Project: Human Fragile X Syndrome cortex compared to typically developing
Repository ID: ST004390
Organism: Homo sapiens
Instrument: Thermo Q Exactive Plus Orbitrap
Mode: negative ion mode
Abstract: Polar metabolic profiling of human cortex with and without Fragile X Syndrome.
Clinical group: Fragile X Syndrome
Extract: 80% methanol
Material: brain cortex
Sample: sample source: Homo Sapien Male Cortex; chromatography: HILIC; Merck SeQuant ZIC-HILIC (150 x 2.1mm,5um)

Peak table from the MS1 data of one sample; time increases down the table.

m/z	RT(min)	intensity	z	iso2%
258.182	6.61	6.0e4	1	-
150.965	6.61	5.8e4	-	-
284.063	6.61	5.8e4	-	-
113.034	6.61	5.7e4	-	-
89.019	6.61	5.1e4	-	-
199.133	6.61	3.6e4	-	-
308.099	6.61	1.0e5	-	-
170.996	6.63	2.0e5	-	-
397.066	6.63	1.1e5	-	-
255.110	6.63	1.1e5	-	-
215.103	6.63	1.0e5	-	-
225.099	6.63	8.5e4	-	-
366.050	6.63	5.4e4	1	-
135.030	6.63	4.7e4	-	-
156.077	6.63	4.2e4	-	-
147.023	6.63	3.6e4	-	-
215.067	6.63	3.4e4	-	-
279.099	6.66	1.2e5	-	-
154.061	6.66	1.0e5	-	-
213.000	6.66	8.7e4	-	-
344.067	6.66	8.5e4	-	-
249.055	6.66	7.5e4	-	-
641.205	6.66	6.5e4	-	-
303.060	6.66	6.1e4	-	-
387.081	6.66	4.0e4	-	-
188.981	6.66	3.8e4	-	-
347.024	6.66	3.7e4	1	-
325.042	6.68	3.4e5	1	-
226.996	6.68	1.5e5	-	-
477.218	6.68	5.1e4	-	-
116.927	6.68	4.5e4	-	-
191.005	6.68	4.1e4	-	-
159.102	6.68	3.9e4	-	-
463.203	6.68	3.8e4	1	-
121.028	6.71	2.8e5	-	-
232.082	6.71	2.0e5	1	-
327.012	6.71	1.2e5	-	-
132.065	6.71	7.5e4	-	-
244.094	6.71	6.1e4	-	-
174.977	6.71	6.0e4	-	-
198.954	6.71	5.5e4	-	-
151.038	6.71	4.9e4	-	-
341.016	6.71	4.2e4	-	-
328.981	6.71	4.0e4	-	-
326.961	6.71	3.5e4	-	-
294.994	6.71	4.8e4	-	-
305.029	6.73	2.1e5	1	-
436.088	6.73	6.2e4	1	-
374.086	6.73	5.4e4	1	-
258.921	6.73	5.0e4	-	-
137.060	6.73	4.4e4	-	-
192.022	6.73	3.9e4	-	-
372.971	6.73	3.4e4	-	-
345.023	6.73	1.3e5	-	-
456.100	6.73	7.3e4	1	-
151.030	6.75	1.7e5	-	-
89.020	6.75	1.5e5	-	-
78.958	6.75	1.3e5	-	-
201.124	6.75	7.6e4	-	-
196.074	6.75	6.9e4	-	-
88.996	6.75	4.9e4	-	-
214.021	6.75	3.6e4	-	-
110.975	6.75	3.6e4	-	-
245.114	6.78	3.1e5	-	-
151.019	6.78	1.6e5	-	-
150.041	6.78	5.2e4	-	-
259.087	6.78	4.6e4	-	-
219.098	6.80	2.3e5	-	-
227.103	6.80	1.9e5	-	-
211.028	6.80	9.7e4	-	-
304.067	6.80	7.6e4	1	-
217.083	6.80	3.8e4	-	-
194.905	6.80	3.7e4	-	-
189.003	6.80	3.6e4	-	-
137.000	6.80	3.5e4	-	-
145.013	6.83	7.8e4	-	-
246.117	6.83	3.4e4	-	-
394.136	6.85	4.5e4	1	-
261.088	6.85	4.2e4	-	-
135.030	6.85	4.0e4	-	-
189.076	6.85	3.9e4	-	-
152.001	6.85	3.5e4	-	-
217.108	6.85	3.5e4	-	-
107.035	6.87	2.0e5	-	-
109.040	6.87	1.8e5	-	-
83.024	6.87	1.6e5	-	-
132.056	6.87	1.4e5	-	-
111.008	6.87	8.7e4	-	-
92.024	6.87	7.9e4	-	-
115.039	6.87	7.9e4	-	-
91.029	6.87	7.7e4	-	-
148.051	6.87	7.1e4	-	-
186.077	6.87	6.6e4	-	-
150.066	6.87	6.1e4	-	-
89.028	6.87	6.0e4	-	-
130.040	6.87	5.9e4	-	-
123.055	6.87	5.6e4	-	-
134.035	6.87	5.5e4	-	-
105.045	6.87	4.2e4	-	-
159.102	6.87	4.2e4	-	-
220.101	6.87	3.5e4	-	-
354.083	6.88	4.9e4	1	-
300.040	6.90	2.8e5	-	-
187.108	6.90	7.3e4	-	-
157.051	6.90	5.2e4	-	-
291.121	6.90	5.2e4	-	-
133.991	6.90	3.9e4	-	-
393.134	6.90	3.8e4	-	-
124.039	6.90	3.5e4	-	-
232.924	6.90	6.6e4	-	-
145.061	6.92	3.5e5	-	-
101.023	6.92	2.7e5	-	-
143.107	6.92	2.6e5	-	-
259.130	6.92	2.4e5	1	-
161.045	6.92	9.5e4	-	-
215.032	6.92	9.4e4	-	-
256.059	6.92	7.1e4	-	-
77.968	6.92	6.8e4	-	-
140.071	6.92	6.7e4	-	-
283.030	6.92	6.3e4	-	-
78.966	6.92	5.5e4	-	-
485.141	6.92	4.6e4	1	-
364.119	6.92	3.3e4	-	-
285.073	6.93	1.3e5	1	-
142.998	6.95	2.0e5	-	-
446.098	6.95	9.3e4	-	-
271.094	6.95	5.4e4	-	-
173.957	6.95	4.9e4	-	-
286.971	6.95	4.0e4	-	-
302.136	6.95	3.3e4	-	-
354.032	6.97	1.8e5	1	8
193.017	6.97	1.2e5	-	-
391.155	6.97	1.0e5	-	-
119.034	6.97	9.5e4	-	-
242.041	6.97	7.4e4	-	-
246.044	6.97	7.1e4	-	-
212.060	6.97	5.2e4	-	-
143.034	6.97	3.7e4	-	-
203.051	6.97	3.5e4	-	-
383.123	6.97	2.7e5	1	6
162.040	6.99	3.2e5	-	-
216.099	6.99	3.1e5	1	-
154.946	6.99	2.2e5	-	-
351.074	6.99	1.6e5	1	-
131.045	6.99	1.2e5	-	-
208.993	6.99	9.1e4	-	-
211.083	6.99	9.1e4	-	-
253.019	6.99	7.0e4	-	-
237.024	6.99	6.4e4	-	-
218.022	6.99	6.2e4	-	-
166.017	6.99	5.5e4	-	-
217.119	6.99	4.7e4	-	-
233.114	6.99	4.1e4	-	-
350.078	6.99	3.8e4	-	-
370.136	6.99	3.5e4	-	-
338.115	7.00	1.8e5	-	-
228.099	7.00	1.2e5	1	-
222.044	7.00	1.1e5	-	-
405.105	7.00	9.1e4	-	-
101.023	7.02	3.9e5	-	-
202.048	7.02	3.7e5	-	-
333.013	7.02	3.6e5	1	8
308.104	7.02	2.9e5	-	-
107.035	7.02	2.7e5	-	-
177.040	7.02	2.3e5	-	-
109.040	7.02	1.8e5	-	-
454.093	7.02	1.2e5	1	-
145.051	7.02	1.2e5	-	-
332.016	7.02	1.1e5	-	-
163.039	7.02	1.1e5	-	-
401.157	7.02	9.9e4	1	-
187.037	7.02	9.2e4	-	-
83.024	7.02	9.0e4	-	-
337.095	7.02	6.1e4	-	-
190.072	7.02	5.4e4	-	-
237.088	7.02	5.1e4	-	-
351.122	7.02	4.5e4	-	-
189.034	7.02	4.1e4	-	-
118.050	7.02	3.9e4	-	-
421.079	7.02	3.9e4	-	-
139.050	7.02	3.8e4	-	-
219.013	7.02	3.8e4	-	-
332.135	7.02	1.8e5	1	-
399.097	7.02	8.4e4	1	-
372.142	7.02	3.8e4	-	-
255.035	7.04	3.1e5	-	-
246.110	7.04	1.6e5	-	-
131.034	7.04	1.5e5	-	-
177.057	7.04	9.2e4	-	-
282.121	7.04	8.0e4	1	-
133.050	7.04	7.9e4	-	-
196.028	7.04	7.1e4	-	-
254.039	7.04	6.5e4	-	-
119.049	7.04	6.1e4	-	-
161.056	7.04	5.3e4	-	-
176.075	7.04	4.4e4	-	-
443.123	7.04	4.3e4	-	-
219.031	7.04	4.3e4	-	-
263.058	7.04	4.2e4	-	-
389.093	7.04	4.2e4	-	-
